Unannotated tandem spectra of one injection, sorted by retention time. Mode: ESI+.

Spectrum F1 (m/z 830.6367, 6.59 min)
strong (>30%): 772.585
medium (5-30%): 771.493 647.501 184.074

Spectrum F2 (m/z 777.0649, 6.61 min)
strong (>30%): 777.062
medium (5-30%): 184.073 756.562 718.588 758.596 734.568 718.546 478.342 570.539 765.530 736.488 694.509 719.554 601.512 757.585 735.575
weak (<5%): 548.547 722.445 772.576 753.580 635.531 764.554 570.499 768.594 500.291 462.316 356.059 773.593 759.597 744.418 185.082 735.546 528.340 125.001 186.075

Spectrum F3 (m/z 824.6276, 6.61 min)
strong (>30%): 766.572
medium (5-30%): 184.073

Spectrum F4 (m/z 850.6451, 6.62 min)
strong (>30%): 792.588
medium (5-30%): 850.641 184.073

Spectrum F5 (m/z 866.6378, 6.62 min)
strong (>30%): 808.583
medium (5-30%): 184.074

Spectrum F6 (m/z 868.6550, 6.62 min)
strong (>30%): 810.600
medium (5-30%): 868.651 184.073

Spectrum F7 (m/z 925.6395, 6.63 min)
strong (>30%): 731.604
medium (5-30%): 925.631 184.073

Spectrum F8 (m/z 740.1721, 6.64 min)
strong (>30%): 599.512 599.484 681.478 184.073
medium (5-30%): 681.538 535.518 704.593 313.271 681.457 313.263
weak (<5%): 551.500

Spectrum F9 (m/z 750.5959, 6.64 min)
strong (>30%): 609.519 386.277 387.280 385.275
medium (5-30%): 365.263 364.261 184.074 366.268 363.289
weak (<5%): 732.525 388.263 608.515 510.285 267.286 509.285 607.503 280.272 279.270

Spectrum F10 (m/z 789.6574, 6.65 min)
strong (>30%): 731.604 184.073 730.482
medium (5-30%): 606.490
weak (<5%): 772.585 604.538 729.473 771.639 768.577 784.593 769.596

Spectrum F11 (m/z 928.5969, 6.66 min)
strong (>30%): 734.570
medium (5-30%): 928.595 184.073

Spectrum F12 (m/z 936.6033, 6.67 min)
strong (>30%): 742.575
medium (5-30%): 936.596 184.074

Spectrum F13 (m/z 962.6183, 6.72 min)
strong (>30%): 768.591
medium (5-30%): 962.619 184.074

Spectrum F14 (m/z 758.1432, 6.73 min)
strong (>30%): 184.074
medium (5-30%): 185.077
weak (<5%): 125.000

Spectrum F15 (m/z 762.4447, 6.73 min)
strong (>30%): 184.074 185.076
medium (5-30%): 186.078 760.150 125.000
weak (<5%): 86.098

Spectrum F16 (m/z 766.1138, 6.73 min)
strong (>30%): 184.074 625.518
medium (5-30%): 707.498 762.596 580.532 185.077
weak (<5%): 186.079 764.068 581.543 526.334 124.999 561.546

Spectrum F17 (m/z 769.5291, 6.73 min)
strong (>30%): 184.074 760.583 761.587
medium (5-30%): 185.076 628.534
weak (<5%): 767.127 762.589 125.000

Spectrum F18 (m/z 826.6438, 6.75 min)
strong (>30%): 768.585
medium (5-30%): 826.637 184.074
weak (<5%): 766.588

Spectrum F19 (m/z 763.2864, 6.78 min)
strong (>30%): 184.074 185.077
medium (5-30%): 186.078
weak (<5%): 761.145 187.081 125.001

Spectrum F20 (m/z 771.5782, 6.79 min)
strong (>30%): 184.074 760.583
medium (5-30%): 185.077 723.493
weak (<5%): 769.136 761.589 599.501 125.001

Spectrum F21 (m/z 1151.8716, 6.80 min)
strong (>30%): 782.565 760.584 783.568 1151.866 761.589
medium (5-30%): 184.074 723.493
weak (<5%): 762.595 599.503 784.580 771.599 794.596 724.510

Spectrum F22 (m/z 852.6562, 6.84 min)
strong (>30%): 794.605
medium (5-30%): 852.654 184.074

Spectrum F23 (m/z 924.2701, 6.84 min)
strong (>30%): 924.270
medium (5-30%): 371.103 355.069 429.087 889.231 445.123 341.021 889.267 837.600
weak (<5%): 281.050 267.003 864.517 519.135 503.120 445.105 836.586 794.617 445.147 297.080 223.063 667.164 359.032 809.670 503.092 184.067 415.038 221.078 792.663 732.595 651.142 207.032 541.414 907.660 842.580 809.682 808.558

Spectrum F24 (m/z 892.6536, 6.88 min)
strong (>30%): 834.600
medium (5-30%): 892.666 184.075
weak (<5%): 506.364 832.543 810.575

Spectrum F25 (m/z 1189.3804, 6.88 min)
strong (>30%): 786.603 810.595 770.604 787.601 771.605 1189.382 832.583 782.576
medium (5-30%): 808.580 811.603 760.581 184.074 772.610 809.578 808.606 788.596 783.606 809.612 780.608 780.555 788.630
weak (<5%): 805.620 748.602 783.648 806.598 806.568 758.601 805.608 771.649 758.555 772.650 649.531 833.568 758.539 746.627 812.598

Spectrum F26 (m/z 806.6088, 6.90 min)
strong (>30%): 786.601 184.073
weak (<5%): 502.329 506.354 524.369

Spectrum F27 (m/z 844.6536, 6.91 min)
strong (>30%): 786.600
medium (5-30%): 844.651 184.074

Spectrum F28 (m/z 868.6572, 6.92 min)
strong (>30%): 810.600
medium (5-30%): 184.074

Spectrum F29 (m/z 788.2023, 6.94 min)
strong (>30%): 184.074 185.077
medium (5-30%): 186.078 125.000 786.076
weak (<5%): 785.081 86.098

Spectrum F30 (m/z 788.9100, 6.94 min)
strong (>30%): 184.074 185.076
medium (5-30%): 186.078 786.078 125.000
weak (<5%): 86.098

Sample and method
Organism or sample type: Homo sapiens
Sample: material: fasted plasma; clinical group: healthy control; method: positive mode QTOF
Project: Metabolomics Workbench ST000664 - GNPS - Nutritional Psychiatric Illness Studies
